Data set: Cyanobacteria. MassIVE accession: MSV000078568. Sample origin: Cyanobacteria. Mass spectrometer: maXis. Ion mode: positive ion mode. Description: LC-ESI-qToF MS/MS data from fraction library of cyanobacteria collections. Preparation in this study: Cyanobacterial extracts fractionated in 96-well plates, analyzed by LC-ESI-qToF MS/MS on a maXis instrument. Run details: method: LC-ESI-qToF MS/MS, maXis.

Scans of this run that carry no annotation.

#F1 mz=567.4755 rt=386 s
[91.893, 558]
[241.213, 535]
[263.123, 465]
[323.162, 547]
[331.263, 523]
[347.704, 779]
[398.200, 477]
[436.788, 558]
[443.249, 558]
[451.249, 535]
[452.221, 488]
[454.695, 686]
[511.204, 512]
[520.259, 500]
[522.372, 523]
[524.338, 477]
[529.279, 535]
[539.453, 477]
[548.316, 523]
[563.525, 675]
[565.247, 1000]
[565.346, 500]

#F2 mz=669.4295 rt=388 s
[505.219, 79]
[511.234, 80]
[518.192, 49]
[523.233, 68]
[533.216, 116]
[534.217, 60]
[537.250, 95]
[539.230, 147]
[540.229, 65]
[553.244, 587]
[554.249, 381]
[555.254, 113]
[565.242, 125]
[567.223, 705]
[568.224, 259]
[569.227, 57]
[582.247, 1000]
[583.249, 436]
[584.253, 101]
[609.233, 69]
[654.229, 58]
[667.402, 51]

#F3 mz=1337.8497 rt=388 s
[582.246, 75]
[669.255, 1000]
[670.257, 453]
[671.256, 174]
[672.258, 70]

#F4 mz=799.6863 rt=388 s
[149.061, 578]
[310.108, 566]
[321.012, 614]
[359.244, 614]
[364.095, 494]
[395.291, 518]
[419.208, 482]
[425.206, 494]
[448.142, 482]
[458.986, 542]
[501.266, 482]
[535.192, 482]
[537.256, 663]
[592.158, 482]
[612.043, 590]
[728.458, 1000]
[730.269, 518]
[758.272, 494]
[769.459, 518]
[775.341, 518]
[790.193, 566]
[795.524, 506]

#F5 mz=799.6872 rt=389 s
[265.125, 638]
[284.007, 542]
[317.208, 590]
[346.273, 530]
[347.192, 506]
[383.037, 542]
[389.187, 518]
[428.811, 518]
[474.399, 518]
[495.150, 542]
[560.242, 506]
[564.148, 530]
[583.181, 518]
[677.541, 627]
[739.454, 494]
[740.515, 578]
[750.920, 494]
[769.307, 518]
[796.523, 494]
[797.031, 615]
[797.419, 1000]
[797.511, 759]

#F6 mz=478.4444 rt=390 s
[177.125, 202]
[188.037, 239]
[216.972, 188]
[287.171, 225]
[327.198, 211]
[329.197, 202]
[335.124, 183]
[379.316, 335]
[389.368, 202]
[395.312, 1000]
[411.737, 211]
[412.228, 193]
[418.703, 216]
[434.259, 569]
[448.273, 193]
[454.190, 188]
[456.257, 197]
[467.706, 193]
[472.066, 248]
[475.306, 216]
[476.321, 307]
[476.390, 252]

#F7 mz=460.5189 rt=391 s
[127.035, 289]
[144.101, 445]
[171.062, 335]
[186.083, 312]
[188.067, 278]
[199.092, 593]
[204.909, 247]
[215.092, 422]
[219.100, 243]
[236.148, 673]
[315.180, 631]
[321.950, 232]
[337.163, 931]
[362.733, 221]
[377.195, 1000]
[419.193, 293]
[436.771, 236]
[442.322, 487]
[458.352, 255]
[458.928, 228]

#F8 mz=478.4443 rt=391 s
[111.120, 243]
[221.116, 272]
[245.129, 205]
[259.143, 200]
[280.167, 205]
[300.165, 214]
[329.193, 210]
[339.212, 224]
[374.202, 243]
[395.311, 786]
[411.253, 224]
[434.255, 1000]
[435.266, 305]
[437.212, 214]
[441.658, 281]
[448.275, 214]
[449.277, 781]
[453.253, 214]
[456.204, 310]
[459.839, 252]
[476.308, 210]
[476.934, 233]

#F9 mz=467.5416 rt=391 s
[144.043, 37]
[156.074, 36]
[156.109, 42]
[198.069, 36]
[199.100, 40]
[200.099, 71]
[212.201, 37]
[227.001, 40]
[229.098, 39]
[260.169, 46]
[366.373, 202]
[367.380, 81]
[372.219, 36]
[384.125, 39]
[385.303, 36]
[425.406, 50]
[429.759, 42]
[431.266, 38]
[464.306, 1000]
[464.415, 43]
[465.310, 512]
[465.385, 36]

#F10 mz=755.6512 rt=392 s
[182.085, 870]
[200.107, 1000]
[203.195, 926]
[226.951, 833]
[267.157, 777]
[331.180, 870]
[387.172, 889]
[425.222, 870]
[489.407, 777]
[504.393, 944]
[509.300, 870]
[548.507, 777]
[603.279, 852]
[606.292, 870]
[610.179, 796]
[620.831, 907]
[639.250, 944]
[666.575, 944]
[676.330, 796]
[734.620, 926]
[751.531, 944]
[752.503, 926]

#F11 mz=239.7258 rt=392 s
[97.990, 271]
[121.098, 201]
[129.057, 266]
[135.058, 201]
[143.073, 276]
[144.077, 226]
[145.014, 216]
[154.112, 261]
[165.105, 256]
[180.981, 281]
[190.097, 322]
[196.108, 261]
[197.020, 231]
[204.120, 664]
[206.113, 302]
[210.128, 216]
[217.143, 256]
[218.134, 729]
[225.142, 1000]
[233.221, 523]
[236.138, 281]
[237.115, 206]

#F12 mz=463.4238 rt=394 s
[156.074, 82]
[188.062, 44]
[209.088, 69]
[337.164, 145]
[460.400, 1000]
[461.402, 758]

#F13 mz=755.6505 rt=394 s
[128.069, 870]
[209.131, 778]
[352.876, 759]
[376.249, 722]
[379.312, 778]
[382.212, 741]
[454.059, 759]
[463.318, 852]
[486.844, 759]
[486.883, 796]
[522.171, 815]
[530.268, 741]
[550.802, 833]
[581.415, 741]
[600.993, 741]
[618.380, 759]
[630.281, 778]
[672.207, 833]
[693.220, 1000]
[695.459, 833]
[696.399, 796]
[753.004, 741]

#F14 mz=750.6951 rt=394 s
[149.094, 953]
[158.963, 810]
[165.095, 1000]
[226.956, 683]
[254.046, 826]
[258.909, 826]
[303.188, 683]
[351.245, 746]
[375.258, 683]
[384.230, 794]
[440.709, 746]
[444.087, 794]
[507.271, 699]
[511.186, 810]
[591.195, 730]
[660.318, 794]
[663.138, 667]
[683.162, 699]
[685.447, 746]
[690.326, 699]
[709.375, 985]
[746.516, 667]

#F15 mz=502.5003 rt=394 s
[121.070, 258]
[134.071, 258]
[138.055, 323]
[165.092, 296]
[173.133, 269]
[237.154, 371]
[248.210, 263]
[305.083, 296]
[359.206, 597]
[380.164, 263]
[402.691, 323]
[419.220, 263]
[433.198, 419]
[445.333, 280]
[452.246, 263]
[456.204, 521]
[470.278, 371]
[470.774, 290]
[483.802, 323]
[485.352, 425]
[486.355, 312]
[500.394, 1000]

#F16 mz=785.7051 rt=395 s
[90.974, 789]
[174.148, 877]
[197.129, 824]
[221.145, 772]
[277.211, 807]
[281.104, 1000]
[383.154, 824]
[385.194, 755]
[454.156, 824]
[468.920, 842]
[510.206, 1000]
[568.282, 807]
[624.033, 789]
[648.950, 755]
[654.360, 789]
[662.027, 895]
[731.415, 772]
[732.577, 912]
[755.267, 807]
[777.880, 772]
[782.496, 807]
[782.568, 859]

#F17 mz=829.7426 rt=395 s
[99.100, 433]
[158.967, 452]
[236.148, 481]
[288.924, 596]
[444.678, 433]
[489.163, 509]
[517.152, 481]
[524.261, 509]
[551.358, 471]
[614.107, 452]
[646.348, 442]
[654.309, 452]
[688.227, 615]
[696.220, 461]
[703.215, 538]
[735.209, 577]
[737.222, 1000]
[738.226, 731]
[762.436, 461]
[762.848, 577]
[782.599, 461]
[826.581, 519]

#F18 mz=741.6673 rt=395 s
[131.088, 719]
[138.823, 859]
[153.093, 953]
[237.112, 781]
[305.007, 735]
[348.985, 766]
[359.108, 766]
[370.138, 875]
[371.206, 656]
[384.760, 719]
[399.249, 687]
[414.840, 719]
[463.318, 687]
[478.282, 1000]
[483.098, 719]
[570.271, 812]
[597.759, 703]
[604.755, 656]
[654.370, 828]
[694.835, 656]
[700.200, 656]
[739.395, 844]

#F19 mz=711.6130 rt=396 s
[187.113, 805]
[271.998, 727]
[285.128, 740]
[297.201, 675]
[308.251, 649]
[366.269, 675]
[390.146, 636]
[416.187, 766]
[419.186, 636]
[523.100, 662]
[525.136, 675]
[525.259, 675]
[529.115, 649]
[539.287, 714]
[607.430, 1000]
[635.142, 675]
[663.799, 649]
[670.383, 714]
[691.598, 688]
[708.878, 701]
[709.411, 935]
[709.845, 688]

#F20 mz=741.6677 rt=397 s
[107.969, 683]
[241.130, 733]
[315.125, 716]
[331.227, 716]
[339.194, 683]
[347.266, 867]
[349.238, 733]
[363.150, 716]
[364.270, 700]
[375.740, 983]
[398.260, 783]
[415.148, 733]
[437.312, 950]
[459.220, 983]
[597.268, 733]
[597.535, 716]
[610.749, 766]
[626.511, 1000]
[634.154, 950]
[637.681, 850]
[703.300, 733]
[739.714, 716]

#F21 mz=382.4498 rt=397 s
[109.105, 527]
[156.166, 420]
[217.046, 464]
[222.233, 420]
[253.745, 482]
[262.930, 500]
[294.275, 536]
[303.293, 536]
[340.716, 420]
[341.225, 607]
[350.701, 571]
[354.003, 518]
[362.673, 1000]
[363.009, 607]
[363.353, 446]
[363.852, 446]
[365.094, 438]
[368.704, 500]
[371.203, 473]
[376.670, 482]
[376.700, 438]
[380.244, 500]

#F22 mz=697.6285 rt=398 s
[199.091, 625]
[275.154, 583]
[331.173, 639]
[332.917, 625]
[382.769, 736]
[399.162, 611]
[419.186, 889]
[439.191, 583]
[492.917, 653]
[530.878, 722]
[531.328, 639]
[555.426, 681]
[567.296, 722]
[633.258, 611]
[637.229, 597]
[639.114, 736]
[667.275, 708]
[694.453, 625]
[694.531, 667]
[695.276, 1000]
[695.437, 902]
[695.474, 777]

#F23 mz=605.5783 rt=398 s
[109.103, 727]
[135.142, 864]
[153.034, 1000]
[201.096, 894]
[203.050, 743]
[218.073, 667]
[218.229, 743]
[256.106, 682]
[271.080, 682]
[309.702, 772]
[350.381, 758]
[382.298, 682]
[427.001, 682]
[470.935, 743]
[496.267, 743]
[549.454, 772]
[562.251, 894]
[586.994, 697]
[589.353, 788]
[603.039, 667]
[603.396, 909]
[603.523, 682]

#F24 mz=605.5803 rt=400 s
[171.105, 724]
[206.922, 724]
[214.110, 707]
[253.099, 931]
[325.085, 845]
[328.235, 707]
[342.304, 741]
[369.296, 707]
[382.687, 931]
[421.141, 862]
[444.204, 776]
[472.287, 741]
[478.786, 914]
[481.494, 810]
[493.266, 793]
[523.691, 759]
[557.237, 1000]
[571.250, 776]
[595.309, 982]
[601.095, 724]
[603.477, 759]
[603.816, 759]

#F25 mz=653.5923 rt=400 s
[119.049, 313]
[155.068, 1000]
[181.125, 258]
[184.890, 269]
[231.102, 264]
[241.102, 275]
[266.117, 269]
[288.934, 297]
[409.238, 258]
[412.234, 302]
[425.345, 258]
[431.190, 324]
[455.259, 264]
[481.345, 280]
[501.141, 264]
[511.262, 302]
[517.225, 412]
[523.233, 269]
[536.200, 264]
[552.234, 280]
[566.251, 516]
[567.251, 269]

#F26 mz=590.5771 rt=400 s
[171.066, 350]
[177.109, 778]
[219.129, 342]
[225.167, 487]
[248.213, 461]
[267.186, 385]
[273.049, 564]
[341.065, 427]
[344.875, 410]
[355.276, 444]
[451.785, 385]
[509.289, 581]
[520.785, 419]
[531.240, 376]
[551.320, 350]
[573.406, 701]
[574.396, 530]
[575.419, 385]
[576.120, 393]
[582.749, 376]
[588.404, 1000]
[589.015, 367]

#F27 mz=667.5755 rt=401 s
[303.184, 456]
[477.224, 485]
[511.235, 536]
[534.218, 442]
[537.249, 739]
[538.250, 449]
[549.218, 493]
[552.227, 558]
[553.255, 449]
[554.252, 855]
[565.206, 471]
[565.243, 645]
[566.248, 739]
[567.224, 717]
[577.181, 478]
[582.247, 616]
[583.252, 1000]
[615.740, 442]
[664.360, 507]
[664.444, 529]
[664.485, 659]
[665.242, 558]

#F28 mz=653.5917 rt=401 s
[206.087, 344]
[259.117, 350]
[307.957, 350]
[355.062, 344]
[383.232, 319]
[507.232, 369]
[520.232, 319]
[524.239, 312]
[548.959, 338]
[551.225, 444]
[552.220, 369]
[558.698, 350]
[566.242, 1000]
[567.250, 669]
[568.177, 300]
[568.226, 500]
[569.231, 456]
[572.263, 338]
[577.702, 306]
[592.003, 319]
[598.333, 344]
[650.329, 406]

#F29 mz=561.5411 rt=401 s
[147.080, 695]
[149.068, 710]
[158.081, 638]
[159.121, 1000]
[181.101, 594]
[219.138, 695]
[234.070, 638]
[234.191, 594]
[254.091, 667]
[294.056, 623]
[334.141, 580]
[350.317, 783]
[360.202, 594]
[379.052, 768]
[401.191, 695]
[425.144, 638]
[448.281, 580]
[492.206, 652]
[521.130, 681]
[536.633, 594]
[559.508, 797]
[559.776, 754]

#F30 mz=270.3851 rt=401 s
[111.042, 755]
[129.088, 877]
[136.975, 1000]
[167.138, 735]
[183.069, 755]
[198.186, 898]
[199.114, 735]
[215.139, 714]
[231.172, 980]
[240.290, 714]
[249.252, 755]
[251.210, 939]
[255.272, 939]

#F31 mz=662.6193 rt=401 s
[121.061, 747]
[158.958, 494]
[166.134, 550]
[175.116, 517]
[203.178, 627]
[220.935, 659]
[233.187, 616]
[277.216, 1000]
[297.166, 528]
[318.031, 517]
[333.239, 572]
[335.149, 494]
[341.171, 517]
[437.174, 572]
[455.161, 517]
[521.267, 539]
[530.199, 561]
[533.296, 747]
[569.715, 539]
[577.740, 824]
[582.254, 572]
[611.757, 714]

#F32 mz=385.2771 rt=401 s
[148.058, 316]
[214.923, 303]
[224.958, 329]
[243.117, 329]
[260.111, 382]
[279.172, 322]
[280.137, 342]
[297.173, 336]
[303.098, 322]
[344.000, 336]
[357.346, 362]
[368.344, 395]
[368.676, 368]
[369.709, 316]
[376.667, 408]
[377.006, 342]
[377.342, 737]
[382.357, 691]
[382.677, 987]
[382.776, 349]
[383.023, 336]
[383.179, 1000]

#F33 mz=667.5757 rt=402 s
[237.228, 214]
[241.099, 210]
[266.072, 236]
[271.313, 243]
[472.135, 207]
[511.233, 236]
[518.208, 366]
[526.262, 221]
[533.216, 250]
[537.254, 261]
[540.239, 272]
[554.250, 246]
[555.254, 257]
[567.226, 431]
[582.244, 1000]
[583.243, 326]
[591.684, 210]
[610.234, 337]
[625.366, 207]
[663.453, 290]
[664.456, 797]
[665.438, 221]

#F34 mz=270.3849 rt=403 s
[80.074, 490]
[117.933, 447]
[139.149, 415]
[140.106, 383]
[183.123, 404]
[200.772, 394]
[211.214, 373]
[218.070, 447]
[218.952, 436]
[224.019, 394]
[228.159, 426]
[231.217, 543]
[237.222, 383]
[240.225, 628]
[240.738, 1000]
[248.740, 479]
[249.246, 841]
[249.752, 553]
[250.280, 511]
[251.200, 447]
[252.201, 511]
[254.262, 426]

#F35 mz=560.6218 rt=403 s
[130.058, 836]
[139.053, 770]
[142.056, 902]
[161.062, 770]
[245.126, 819]
[267.121, 721]
[346.207, 721]
[385.176, 721]
[403.215, 721]
[405.255, 705]
[423.189, 819]
[432.217, 1000]
[452.809, 737]
[489.424, 737]
[489.693, 869]
[515.360, 705]
[515.464, 705]
[528.492, 869]
[530.685, 819]
[537.662, 885]
[551.741, 754]
[557.331, 836]

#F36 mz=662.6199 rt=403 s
[107.973, 661]
[119.044, 774]
[134.089, 726]
[139.060, 726]
[219.121, 806]
[230.190, 806]
[276.248, 774]
[349.227, 726]
[385.174, 839]
[460.180, 677]
[515.315, 774]
[539.606, 758]
[551.349, 677]
[555.318, 677]
[561.170, 1000]
[574.632, 726]
[599.424, 677]
[626.297, 710]
[626.984, 790]
[628.165, 758]
[645.434, 967]
[655.694, 726]

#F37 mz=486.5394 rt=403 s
[133.087, 1000]
[162.114, 521]
[164.109, 585]
[188.130, 479]
[221.134, 447]
[236.146, 500]
[245.899, 457]
[251.017, 457]
[291.225, 893]
[292.244, 564]
[355.700, 606]
[374.279, 436]
[385.186, 553]
[417.234, 468]
[423.939, 574]
[442.200, 500]
[465.707, 649]
[476.812, 564]
[478.804, 479]
[483.299, 511]
[483.382, 670]
[484.805, 543]

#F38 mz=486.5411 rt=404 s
[97.101, 424]
[117.058, 472]
[133.090, 519]
[144.099, 528]
[162.117, 509]
[177.115, 481]
[189.130, 453]
[218.920, 462]
[253.147, 500]
[271.155, 434]
[291.237, 1000]
[295.772, 481]
[308.111, 585]
[359.202, 575]
[362.264, 443]
[405.087, 538]
[406.449, 500]
[409.351, 472]
[418.137, 443]
[430.193, 528]
[431.250, 462]
[474.664, 434]

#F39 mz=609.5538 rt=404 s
[95.085, 838]
[139.067, 774]
[151.037, 726]
[156.067, 758]
[177.125, 693]
[216.926, 790]
[226.949, 758]
[232.095, 790]
[258.106, 1000]
[262.108, 742]
[269.118, 806]
[331.176, 678]
[339.179, 693]
[512.793, 774]
[533.196, 758]
[552.223, 693]
[560.369, 758]
[567.322, 952]
[588.996, 742]
[607.096, 903]
[607.354, 774]
[607.412, 920]

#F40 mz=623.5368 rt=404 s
[113.056, 732]
[125.058, 831]
[137.040, 746]
[155.074, 676]
[210.114, 746]
[234.088, 719]
[257.180, 746]
[274.178, 662]
[275.125, 704]
[292.207, 662]
[319.217, 648]
[398.903, 845]
[444.355, 732]
[460.440, 916]
[468.847, 676]
[480.839, 789]
[484.783, 803]
[563.355, 1000]
[574.202, 662]
[620.440, 901]
[621.168, 662]
[621.395, 761]

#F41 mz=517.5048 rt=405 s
[157.102, 606]
[226.947, 676]
[236.148, 1000]
[237.136, 690]
[266.107, 620]
[282.988, 591]
[356.233, 704]
[368.906, 634]
[385.155, 648]
[392.310, 676]
[402.220, 690]
[409.210, 648]
[455.251, 606]
[461.043, 606]
[497.779, 634]
[505.685, 563]
[513.248, 578]
[514.285, 606]
[514.705, 760]
[514.791, 732]
[515.414, 690]
[515.816, 817]

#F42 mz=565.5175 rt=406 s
[127.039, 968]
[188.061, 651]
[215.086, 683]
[227.202, 698]
[258.237, 667]
[299.217, 683]
[303.088, 1000]
[387.106, 921]
[420.235, 714]
[433.186, 714]
[443.160, 778]
[446.732, 842]
[502.897, 730]
[523.286, 762]
[537.260, 730]
[556.312, 842]
[558.750, 698]
[562.340, 683]
[562.401, 698]
[563.180, 857]
[563.377, 984]
[563.474, 683]

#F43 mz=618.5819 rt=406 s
[119.088, 530]
[133.086, 824]
[159.119, 588]
[172.088, 530]
[222.144, 553]
[233.195, 730]
[248.204, 588]
[254.135, 518]
[318.287, 600]
[351.185, 588]
[353.804, 600]
[405.127, 577]
[405.411, 635]
[459.437, 953]
[470.235, 518]
[484.388, 530]
[529.293, 1000]
[541.271, 530]
[551.362, 671]
[603.495, 577]
[616.007, 753]
[616.334, 647]

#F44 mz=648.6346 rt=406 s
[185.137, 1000]
[247.205, 641]
[249.076, 984]
[296.991, 844]
[300.258, 734]
[303.268, 953]
[306.245, 641]
[317.212, 687]
[338.216, 703]
[343.185, 656]
[364.091, 719]
[378.150, 641]
[466.201, 672]
[486.194, 672]
[509.401, 672]
[513.113, 687]
[518.060, 765]
[543.727, 719]
[599.282, 812]
[611.447, 765]
[623.511, 734]
[646.445, 641]

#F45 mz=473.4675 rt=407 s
[239.101, 722]
[263.123, 667]
[281.271, 625]
[305.104, 653]
[315.365, 750]
[344.698, 680]
[352.122, 639]
[369.170, 764]
[374.807, 625]
[384.351, 653]
[398.033, 764]
[419.705, 667]
[424.221, 708]
[428.338, 625]
[438.853, 764]
[442.294, 1000]
[445.173, 708]
[457.372, 639]
[465.789, 778]
[470.278, 708]
[470.784, 1000]
[471.286, 944]

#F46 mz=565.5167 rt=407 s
[127.026, 524]
[134.087, 560]
[183.045, 595]
[232.135, 524]
[234.195, 583]
[239.132, 548]
[241.142, 619]
[271.156, 524]
[415.789, 583]
[421.226, 536]
[434.101, 595]
[444.095, 619]
[462.223, 607]
[473.195, 631]
[494.263, 667]
[499.121, 679]
[499.241, 536]
[509.132, 536]
[553.266, 595]
[562.399, 607]
[563.358, 1000]
[563.591, 560]

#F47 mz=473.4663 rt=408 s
[174.112, 563]
[175.119, 525]
[198.041, 638]
[221.149, 650]
[251.131, 475]
[281.154, 550]
[319.250, 588]
[323.230, 613]
[347.189, 500]
[352.100, 588]
[360.891, 488]
[366.061, 600]
[399.778, 525]
[413.201, 525]
[432.987, 1000]
[446.405, 613]
[447.183, 513]
[467.276, 488]
[470.277, 625]
[471.224, 575]
[471.449, 550]
[473.467, 613]

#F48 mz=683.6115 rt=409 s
[111.053, 378]
[155.114, 479]
[184.145, 361]
[240.229, 412]
[252.109, 370]
[259.156, 412]
[430.928, 454]
[459.323, 378]
[471.246, 429]
[482.171, 403]
[493.178, 454]
[518.188, 412]
[520.337, 395]
[526.258, 471]
[534.194, 361]
[537.159, 386]
[546.171, 412]
[548.209, 370]
[553.243, 563]
[582.250, 1000]
[594.504, 420]
[681.567, 613]

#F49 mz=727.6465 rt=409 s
[184.069, 331]
[187.059, 331]
[226.944, 315]
[229.228, 377]
[288.893, 338]
[297.160, 338]
[327.245, 438]
[359.146, 331]
[385.175, 346]
[431.163, 438]
[499.962, 323]
[567.325, 323]
[596.228, 308]
[632.402, 361]
[649.574, 308]
[659.388, 369]
[700.506, 392]
[708.380, 454]
[714.861, 315]
[724.308, 346]
[725.396, 415]
[725.457, 1000]

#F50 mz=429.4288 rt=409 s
[147.003, 366]
[158.962, 831]
[203.076, 366]
[226.957, 485]
[234.923, 416]
[243.102, 515]
[263.101, 366]
[279.189, 396]
[280.134, 406]
[295.143, 445]
[327.220, 376]
[336.141, 396]
[349.205, 465]
[357.188, 396]
[368.165, 416]
[386.183, 445]
[387.212, 366]
[409.359, 445]
[410.233, 445]
[411.310, 435]
[426.267, 1000]
[427.254, 604]

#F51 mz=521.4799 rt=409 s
[125.060, 430]
[155.067, 500]
[155.138, 560]
[172.064, 450]
[177.057, 430]
[184.188, 420]
[203.022, 550]
[244.034, 420]
[303.144, 450]
[353.150, 440]
[371.164, 560]
[374.230, 430]
[418.980, 420]
[427.309, 450]
[433.339, 500]
[445.119, 430]
[480.478, 460]
[492.370, 510]
[494.943, 430]
[503.241, 530]
[518.376, 790]
[519.838, 1000]

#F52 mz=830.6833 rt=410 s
[353.146, 149]
[452.217, 547]
[453.214, 282]
[470.229, 258]
[552.260, 228]
[646.348, 1000]
[647.349, 495]
[685.398, 177]
[692.358, 167]
[708.357, 460]
[709.357, 193]
[713.392, 731]
[714.390, 271]
[731.400, 621]
[732.402, 243]
[734.410, 274]

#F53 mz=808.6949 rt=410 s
[157.140, 155]
[167.090, 164]
[217.153, 256]
[218.115, 391]
[226.947, 236]
[228.100, 345]
[246.113, 592]
[262.139, 770]
[263.146, 187]
[331.171, 330]
[331.201, 1000]
[332.205, 463]
[334.192, 155]
[359.194, 213]
[416.256, 158]
[417.255, 190]
[444.250, 965]
[445.247, 365]
[543.320, 325]
[544.316, 198]
[737.427, 190]
[741.465, 195]

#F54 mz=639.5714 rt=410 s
[138.025, 560]
[172.070, 583]
[329.177, 655]
[366.291, 1000]
[423.902, 583]
[434.848, 774]
[466.687, 536]
[473.187, 524]
[478.204, 572]
[487.196, 524]
[504.318, 560]
[510.112, 548]
[518.215, 583]
[520.241, 524]
[534.226, 643]
[546.208, 524]
[551.270, 536]
[553.269, 536]
[559.358, 572]
[567.761, 548]
[575.231, 536]
[596.359, 536]

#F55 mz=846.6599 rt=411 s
[133.981, 644]
[173.136, 622]
[270.331, 644]
[295.196, 489]
[337.269, 477]
[409.194, 455]
[465.089, 500]
[470.171, 477]
[486.204, 589]
[504.295, 522]
[568.241, 1000]
[578.277, 489]
[589.274, 455]
[611.264, 866]
[649.199, 544]
[679.250, 455]
[710.319, 622]
[724.330, 555]
[732.373, 633]
[747.366, 644]
[843.524, 589]
[844.483, 566]

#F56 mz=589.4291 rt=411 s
[120.089, 160]
[133.090, 371]
[144.077, 157]
[165.123, 163]
[177.111, 166]
[305.245, 256]
[328.207, 160]
[421.239, 172]
[480.299, 160]
[493.264, 190]
[494.270, 265]
[515.241, 1000]
[516.245, 693]
[517.261, 247]
[523.769, 160]
[537.699, 178]
[559.391, 196]
[567.292, 205]
[573.399, 262]
[586.323, 244]
[587.326, 175]
[587.413, 193]

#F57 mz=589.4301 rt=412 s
[143.066, 151]
[147.109, 162]
[207.142, 148]
[221.154, 170]
[253.169, 151]
[262.222, 244]
[292.231, 190]
[349.268, 207]
[369.862, 145]
[388.261, 145]
[444.225, 173]
[493.262, 455]
[515.241, 1000]
[516.250, 418]
[517.261, 222]
[533.155, 156]
[557.249, 304]
[562.699, 151]
[569.304, 202]
[586.325, 523]
[587.319, 384]
[587.425, 256]

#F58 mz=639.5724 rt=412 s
[141.067, 614]
[163.142, 772]
[220.176, 629]
[317.081, 671]
[317.248, 629]
[325.164, 614]
[341.021, 614]
[349.904, 643]
[360.162, 629]
[366.303, 643]
[367.301, 671]
[396.115, 671]
[449.137, 714]
[483.246, 700]
[488.224, 643]
[526.226, 643]
[537.237, 1000]
[611.428, 686]
[622.265, 686]
[625.038, 700]
[637.425, 743]
[637.501, 629]

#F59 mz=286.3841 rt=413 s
[166.984, 157]
[168.076, 170]
[191.072, 177]
[195.089, 190]
[200.087, 207]
[202.099, 170]
[209.106, 233]
[210.113, 190]
[217.125, 477]
[220.123, 227]
[223.115, 180]
[224.131, 1000]
[231.138, 300]
[238.126, 330]
[239.142, 327]
[245.051, 170]
[245.133, 190]
[246.127, 160]
[254.140, 774]
[261.113, 163]
[261.148, 867]
[275.146, 503]

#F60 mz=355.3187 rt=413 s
[96.092, 648]
[142.947, 741]
[220.930, 667]
[252.729, 833]
[261.313, 741]
[269.180, 778]
[294.313, 870]
[295.283, 833]
[298.323, 852]
[314.173, 592]
[315.669, 1000]
[318.916, 796]
[326.144, 981]
[327.266, 759]
[331.303, 963]
[332.220, 870]
[335.226, 778]
[338.339, 667]
[339.348, 685]
[353.165, 741]
[353.266, 667]

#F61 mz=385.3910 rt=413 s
[182.064, 581]
[195.064, 629]
[208.077, 581]
[211.200, 807]
[260.098, 984]
[267.167, 693]
[288.194, 613]
[295.191, 790]
[324.329, 774]
[325.196, 758]
[332.166, 677]
[337.138, 710]
[341.690, 903]
[348.317, 822]
[362.726, 726]
[367.352, 854]
[367.978, 839]
[368.009, 1000]
[373.679, 790]
[381.349, 742]
[382.356, 629]
[382.858, 758]

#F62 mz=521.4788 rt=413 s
[111.118, 825]
[132.037, 650]
[139.157, 788]
[140.151, 613]
[157.018, 712]
[188.097, 675]
[195.141, 1000]
[196.144, 662]
[231.145, 725]
[237.234, 613]
[259.104, 600]
[343.321, 850]
[344.327, 937]
[367.799, 750]
[381.188, 900]
[419.783, 750]
[453.156, 825]
[456.211, 825]
[480.482, 625]
[491.275, 600]
[515.745, 662]
[519.411, 725]

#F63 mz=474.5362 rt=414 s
[87.059, 617]
[98.035, 617]
[199.089, 575]
[219.144, 603]
[230.105, 575]
[249.076, 630]
[258.992, 575]
[270.956, 754]
[273.089, 630]
[283.106, 617]
[307.162, 589]
[307.249, 562]
[315.192, 575]
[337.157, 1000]
[338.176, 754]
[362.097, 685]
[413.253, 630]
[423.718, 630]
[429.183, 575]
[433.128, 575]
[471.885, 589]
[472.389, 630]
